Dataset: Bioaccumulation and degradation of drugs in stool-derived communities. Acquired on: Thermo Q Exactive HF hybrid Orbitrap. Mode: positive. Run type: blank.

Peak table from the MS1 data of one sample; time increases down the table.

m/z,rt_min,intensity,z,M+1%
195.1128,2.14,3.5e4,-,-
179.1430,2.14,3.4e4,-,-
208.1909,2.14,3.2e4,-,-
153.0907,2.15,5.9e4,-,-
212.1183,2.15,4.2e4,-,-
335.8767,2.15,4.0e4,-,-
196.2191,2.16,7.1e4,-,-
322.8832,2.16,5.3e4,-,-
230.0847,2.16,5.1e4,-,-
536.1654,2.16,4.9e4,-,-
171.1128,2.16,4.3e4,-,-
102.0746,2.16,3.7e4,-,-
235.1692,2.16,3.7e4,-,-
103.9561,2.16,5.0e4,-,-
90.9771,2.16,3.3e4,-,-
100.0760,2.17,9.5e5,-,-
77.0394,2.17,1.3e5,-,-
76.0762,2.17,7.5e4,-,-
92.0710,2.17,3.9e4,-,-
159.1574,2.17,3.5e4,-,-
125.0844,2.17,3.0e4,-,-
132.1077,2.18,8.8e4,-,-
337.1427,2.18,4.0e4,-,-
152.1282,2.18,3.4e4,-,-
191.1279,2.18,6.0e4,-,-
134.0602,2.18,5.9e4,-,-
173.9600,2.18,5.1e4,-,-
722.5100,2.18,5.0e4,-,-
309.2269,2.18,4.5e4,-,-
197.1675,2.18,4.3e4,-,-
142.0041,2.18,4.2e4,-,-
370.8584,2.18,4.1e4,-,-
347.8452,2.18,3.9e4,-,-
80.0211,2.18,3.6e4,-,-
101.1076,2.18,3.2e4,-,-
214.1479,2.19,1.2e5,-,-
98.9845,2.19,5.4e4,-,-
167.1179,2.19,3.4e4,-,-
185.9889,2.19,3.0e4,-,-
213.9830,2.20,3.0e5,-,-
131.9298,2.20,2.0e5,-,-
320.8841,2.20,1.9e5,-,-
77.0395,2.20,1.3e5,-,-
215.9798,2.20,1.1e5,-,-
170.9610,2.20,9.9e4,-,-
199.9173,2.20,6.9e4,-,-
196.2216,2.20,6.7e4,-,-
133.9270,2.20,5.5e4,-,-
167.0130,2.20,4.2e4,-,-
134.0450,2.20,3.4e4,-,-
179.1279,2.20,2.7e4,-,-
174.9533,2.21,4.5e5,-,-
308.8578,2.21,2.6e5,-,-
310.8548,2.21,1.8e5,-,-
132.0961,2.21,8.9e4,-,-
190.9670,2.21,7.2e4,-,-
312.8536,2.21,6.2e4,-,-
142.0976,2.21,5.6e4,-,-
151.0617,2.21,5.6e4,-,-
75.0558,2.21,5.5e4,-,-
538.5385,2.21,4.6e4,-,-
681.4824,2.21,4.0e4,-,-
181.1335,2.21,3.6e4,-,-
129.0408,2.21,1.9e5,-,-
298.8293,2.21,8.2e4,-,-
300.8264,2.21,7.2e4,-,-
360.7826,2.21,6.3e4,-,-
196.1531,2.21,5.3e4,-,-
240.1230,2.21,4.9e4,-,-
566.5701,2.21,4.4e4,-,-
336.3110,2.21,3.3e4,-,-
188.9271,2.21,2.9e4,-,-
189.8884,2.22,1.1e5,-,-
355.8271,2.22,1.1e5,-,-
312.8032,2.22,9.4e4,-,-
358.7849,2.22,7.8e4,-,-
263.0245,2.22,7.8e4,-,-
80.9483,2.22,7.7e4,-,-
362.8271,2.22,7.2e4,-,-
310.8062,2.22,6.9e4,-,-
237.0088,2.22,5.6e4,-,-
270.9332,2.22,5.6e4,-,-
339.8561,2.22,5.0e4,-,-
385.3507,2.22,4.6e4,-,-
249.0088,2.22,4.0e4,-,-
206.8206,2.22,3.8e4,-,-
330.0085,2.22,3.8e4,-,-
210.1701,2.22,3.3e4,-,-
211.1077,2.22,3.2e4,-,-
61.0402,2.23,8.5e5,-,-
184.9330,2.23,2.9e5,-,-
186.9300,2.23,2.2e5,-,-
353.8295,2.23,1.9e5,-,-
351.8324,2.23,1.5e5,-,-
360.8295,2.23,1.2e5,-,-
314.8005,2.23,5.8e4,-,-
440.6734,2.23,5.8e4,-,-
377.7829,2.23,5.2e4,-,-
230.9151,2.23,4.9e4,-,-
372.7605,2.23,4.8e4,-,-
233.0922,2.23,4.3e4,-,-
158.0965,2.23,3.5e4,-,-
373.7204,2.23,2.9e4,-,-
180.1019,2.23,6.0e5,1,14
191.8855,2.23,1.0e5,-,-
194.0813,2.23,9.6e4,-,-
229.9067,2.23,8.6e4,-,-
365.8063,2.23,8.6e4,-,-
214.1087,2.23,8.3e4,-,-
438.6759,2.23,6.7e4,-,-
356.7882,2.23,5.8e4,-,-
205.8626,2.23,5.6e4,-,-
341.8062,2.23,4.9e4,-,-
196.1869,2.23,4.4e4,-,-
212.1030,2.23,4.2e4,-,-
208.1276,2.23,3.7e4,-,-
140.1071,2.23,3.2e4,-,-
114.0916,2.24,1.0e6,-,-
214.1016,2.24,1.9e5,-,-
77.0395,2.24,1.5e5,-,-
214.0330,2.24,1.3e5,-,-
132.0751,2.24,6.6e4,-,-
128.0820,2.24,5.7e4,-,-
388.3423,2.24,4.4e4,-,-
166.1074,2.24,4.4e4,-,-
228.0687,2.24,3.6e4,-,-
199.1049,2.25,4.9e5,-,-
139.0729,2.25,1.2e5,-,-
196.1201,2.25,7.8e4,-,-
251.8888,2.25,7.0e4,-,-
105.0338,2.25,4.0e4,-,-
169.0608,2.25,3.9e4,-,-
212.0919,2.25,3.8e4,-,-
87.0930,2.25,3.6e4,-,-
149.1173,2.25,3.3e4,-,-
100.0760,2.25,8.8e5,-,-
196.1592,2.25,1.3e5,-,-
132.0962,2.25,9.4e4,-,-
174.9569,2.25,7.0e4,-,-
171.0763,2.25,4.8e4,-,-
312.8534,2.25,4.3e4,-,-
145.1069,2.25,4.3e4,-,-
176.9527,2.25,4.2e4,-,-
104.0532,2.25,4.1e4,-,-
432.2379,2.25,4.0e4,-,-
87.0638,2.25,3.8e4,-,-
142.9966,2.25,3.7e4,-,-
128.9509,2.25,3.4e4,-,-
69.0452,2.25,3.2e4,-,-
254.1612,2.26,4.7e5,1,13
318.8867,2.26,4.1e5,-,-
150.1126,2.26,1.6e5,-,-
320.8840,2.26,1.4e5,-,-
345.8476,2.26,9.0e4,-,-
199.9174,2.26,6.2e4,-,-
167.0816,2.26,6.1e4,-,-
335.8186,2.26,5.7e4,-,-
240.2071,2.26,5.6e4,-,-
171.9595,2.26,5.1e4,-,-
178.0356,2.26,4.4e4,-,-
198.1334,2.26,3.9e4,-,-
164.1405,2.26,3.3e4,-,-
105.0742,2.26,3.0e4,-,-
199.9753,2.27,1.2e5,-,-
302.9160,2.27,6.4e4,-,-
316.8913,2.27,6.0e4,-,-
196.1559,2.27,5.8e4,-,-
131.0817,2.27,3.5e4,-,-
130.0652,2.27,3.3e4,-,-
214.0740,2.27,1.0e5,-,-
200.1920,2.27,6.8e4,-,-
228.1342,2.27,4.0e4,-,-
177.1485,2.27,3.9e4,-,-
109.1015,2.27,3.6e4,-,-
243.1341,2.27,3.4e4,-,-
142.9481,2.27,3.2e4,-,-
329.9180,2.28,5.5e4,-,-
188.1071,2.28,3.2e4,-,-
310.0533,2.29,1.0e6,1,15
191.0894,2.29,1.0e6,-,-
300.0245,2.29,5.5e5,1,13
451.0046,2.29,2.9e5,-,-
305.0743,2.29,2.4e5,-,-
332.0353,2.29,2.4e5,-,-
254.0925,2.29,1.5e5,-,-
322.0065,2.29,1.4e5,-,-
150.0852,2.29,1.4e5,-,-
121.0843,2.29,1.3e5,-,-
148.1060,2.29,1.1e5,-,-
211.1259,2.29,1.0e5,-,-
309.0468,2.29,8.9e4,-,-
196.1178,2.29,8.7e4,-,-
324.0045,2.29,7.2e4,-,-
181.0972,2.29,4.5e4,-,-
60.0672,2.29,4.4e4,-,-
131.0897,2.29,4.2e4,-,-
118.0689,2.29,3.5e4,-,-
100.0760,2.30,8.1e5,-,-
135.0966,2.30,2.5e5,-,-
205.0972,2.30,1.4e5,-,-
164.1232,2.30,1.3e5,-,-
248.0846,2.30,1.2e5,-,-
440.9757,2.30,1.1e5,-,-
362.0246,2.30,1.1e5,-,-
208.1160,2.30,9.0e4,-,-
188.0706,2.30,4.9e4,-,-
88.0509,2.30,4.2e4,-,-
356.2796,2.30,2.8e4,-,-
169.1054,2.30,2.7e5,-,-
129.1387,2.30,2.5e5,-,-
213.1174,2.30,2.1e5,-,-
157.0972,2.30,4.3e4,-,-
167.1067,2.30,3.4e4,-,-
112.1123,2.31,1.2e5,-,-
213.2075,2.31,1.1e5,-,-
426.7243,2.32,7.5e4,-,-
171.1380,2.32,3.8e4,-,-
98.5944,2.32,3.5e4,-,-
170.0274,2.32,3.0e4,-,-
196.0968,2.32,7.8e4,-,-
295.8706,2.32,5.7e4,-,-
263.0245,2.32,5.1e4,-,-
232.0270,2.32,4.0e4,-,-
114.0915,2.33,8.7e5,-,-
226.1550,2.33,1.1e5,-,-
326.9201,2.33,6.3e4,-,-
140.0819,2.33,4.6e4,-,-
273.0532,2.33,3.9e4,-,-
426.2228,2.34,1.5e5,-,-
77.0395,2.34,1.4e5,-,-
89.1077,2.34,1.1e5,-,-
223.1077,2.34,9.3e4,-,-
147.6363,2.34,6.0e4,-,-
260.8054,2.34,5.0e4,-,-
253.1795,2.34,3.9e4,-,-
171.1128,2.34,3.7e4,-,-
329.0957,2.34,3.5e4,-,-
163.1706,2.34,3.1e4,-,-
390.7042,2.34,2.1e5,2,40
228.1343,2.34,3.8e4,-,-
151.0867,2.34,3.2e4,-,-
73.0653,2.34,3.2e4,-,-
396.9032,2.34,2.9e4,-,-
203.2231,2.35,8.8e5,1,12
227.0863,2.35,7.4e5,-,-
205.1043,2.35,2.9e5,-,-
106.0865,2.35,2.7e5,-,-
128.0568,2.35,2.1e5,-,-
243.0602,2.35,1.5e5,-,-
145.0720,2.35,7.7e4,-,-
214.1096,2.35,6.8e4,-,-
190.9669,2.35,5.2e4,-,-
380.2350,2.35,4.8e4,-,-
153.1022,2.35,3.8e4,-,-
112.0395,2.35,3.5e4,-,-
212.1489,2.35,3.3e4,-,-
149.1171,2.35,3.0e4,-,-
229.1547,2.36,1.9e5,-,-
132.0961,2.36,1.1e5,-,-
154.0611,2.36,6.5e4,-,-
184.1333,2.36,4.6e4,-,-
198.1338,2.36,4.3e4,-,-
145.1075,2.36,4.0e4,-,-
286.8920,2.36,3.0e4,-,-
167.1008,2.36,2.8e4,-,-
303.1477,2.37,4.3e4,-,-
204.1231,2.37,4.0e4,-,-
115.0755,2.37,4.0e4,-,-
341.9236,2.37,3.9e4,-,-
293.1189,2.37,3.5e4,-,-
175.0866,2.37,3.4e4,-,-
189.8883,2.37,3.3e4,-,-
193.9591,2.37,3.1e4,-,-
85.0289,2.37,8.8e4,-,-
299.9125,2.37,7.8e4,-,-
171.9594,2.37,4.5e4,-,-
282.9103,2.37,4.5e4,-,-
184.9332,2.37,4.0e4,-,-
173.9566,2.37,3.7e4,-,-
97.0652,2.37,3.5e4,-,-
206.1356,2.38,3.8e5,-,-
132.0961,2.38,1.1e5,-,-
208.1395,2.38,7.1e4,-,-
176.9528,2.38,5.9e4,-,-
160.9645,2.38,4.8e4,-,-
327.9186,2.38,4.4e4,-,-
372.9782,2.38,4.0e4,-,-
185.9889,2.38,3.8e4,-,-
232.0268,2.38,3.5e4,-,-
160.0969,2.38,3.3e4,-,-
219.1571,2.38,2.9e4,-,-
242.1184,2.39,2.5e5,-,-
132.1078,2.39,1.2e5,-,-
330.9159,2.39,1.0e5,-,-
192.1018,2.39,6.9e4,-,-
173.1285,2.39,4.4e4,-,-
285.8935,2.39,4.4e4,-,-
173.9600,2.39,4.0e4,-,-
165.1133,2.39,4.0e4,-,-
112.0871,2.39,3.7e4,-,-
212.1030,2.39,3.6e4,-,-
86.0822,2.39,2.6e4,-,-
305.8994,2.39,1.7e5,-,-
214.0342,2.39,8.8e4,-,-
332.8929,2.39,8.3e4,-,-
174.9569,2.39,7.4e4,-,-
251.8887,2.39,4.0e4,-,-
196.1526,2.39,3.7e4,-,-
380.8872,2.39,3.3e4,-,-
213.1134,2.39,3.0e4,-,-
167.1180,2.39,3.0e4,-,-
328.9153,2.40,4.2e5,-,-
287.8887,2.40,2.5e5,-,-
193.9301,2.40,6.6e4,-,-
188.9785,2.40,5.0e4,-,-
229.9066,2.40,4.9e4,-,-
188.1282,2.40,4.8e4,-,-
316.8914,2.40,4.3e4,-,-
171.1127,2.40,4.2e4,-,-
186.9300,2.40,4.0e4,-,-
162.9811,2.40,3.5e4,-,-
388.3420,2.40,3.4e4,-,-
104.0709,2.41,9.2e5,-,-
234.9565,2.41,2.0e5,-,-
201.9910,2.41,1.7e5,-,-
277.9652,2.41,7.3e4,-,-
368.8596,2.41,3.8e4,-,-
357.8772,2.41,3.6e4,-,-
372.8404,2.41,3.6e4,-,-
183.9816,2.41,3.5e4,-,-
60.0449,2.41,5.6e5,-,-
62.0606,2.41,1.6e5,-,-
214.1488,2.41,9.3e4,-,-
119.1119,2.41,7.5e4,-,-
132.0922,2.41,5.7e4,-,-
289.8894,2.41,4.9e4,-,-
236.9569,2.41,3.9e4,-,-
178.0355,2.41,3.7e4,-,-
123.0918,2.41,3.1e4,-,-
163.0954,2.41,2.7e4,-,-
128.9509,2.42,5.6e4,-,-
306.9154,2.42,5.3e4,-,-
304.9159,2.42,4.9e4,-,-
129.9587,2.42,3.8e4,-,-
121.1244,2.42,3.5e4,-,-
271.1375,2.43,9.2e4,-,-
145.9545,2.43,3.4e4,-,-
271.9166,2.43,3.2e4,-,-
310.0048,2.44,1.8e5,-,-
252.0466,2.44,4.7e4,-,-
536.1657,2.44,4.0e4,-,-
258.0334,2.44,7.7e5,-,-
253.0544,2.44,5.9e5,-,-
175.1190,2.44,5.7e5,1,8
140.0757,2.44,5.1e5,-,-
369.1292,2.44,4.8e5,-,-
280.0153,2.44,4.1e5,-,-
153.0772,2.44,4.1e5,-,-
107.0866,2.44,3.7e5,-,-
159.1081,2.44,3.4e5,-,-
248.0046,2.44,3.3e5,-,-
391.1111,2.44,2.4e5,-,-
156.0768,2.44,2.4e5,-,-
269.9865,2.44,2.1e5,-,-
111.0970,2.44,2.1e5,-,-
398.9845,2.44,1.7e5,-,-
159.0981,2.44,1.7e5,-,-
260.0342,2.44,1.6e5,-,-
257.0260,2.44,1.5e5,-,-
89.0349,2.44,1.5e5,-,-
114.0991,2.44,1.3e5,-,-
368.1222,2.44,1.2e5,-,-
214.0306,2.44,1.2e5,-,-
94.0706,2.44,1.2e5,-,-
152.0708,2.44,1.1e5,-,-
139.0502,2.44,1.0e5,-,-
262.0294,2.44,9.0e4,-,-
154.0836,2.44,8.6e4,-,-
136.0506,2.44,8.4e4,-,-
156.0961,2.44,8.0e4,-,-
271.9833,2.44,5.5e4,-,-
98.9845,2.44,5.2e4,-,-
425.9455,2.44,5.2e4,-,-
469.0536,2.44,5.1e4,-,-
227.1138,2.44,5.1e4,-,-
210.1701,2.44,4.8e4,-,-
214.9701,2.44,4.2e4,-,-
108.0447,2.44,3.7e4,-,-
142.0040,2.44,3.5e4,-,-
108.0739,2.44,3.4e4,-,-
131.0816,2.44,2.9e4,-,-
66.0426,2.45,1.9e5,-,-
60.0751,2.45,1.3e5,-,-
331.9868,2.45,1.1e5,-,-
250.0016,2.45,9.5e4,-,-
176.1393,2.45,7.4e4,-,-
295.9894,2.45,6.7e4,-,-
226.0122,2.45,6.3e4,-,-
282.0156,2.45,6.1e4,-,-
156.1019,2.45,5.6e4,-,-
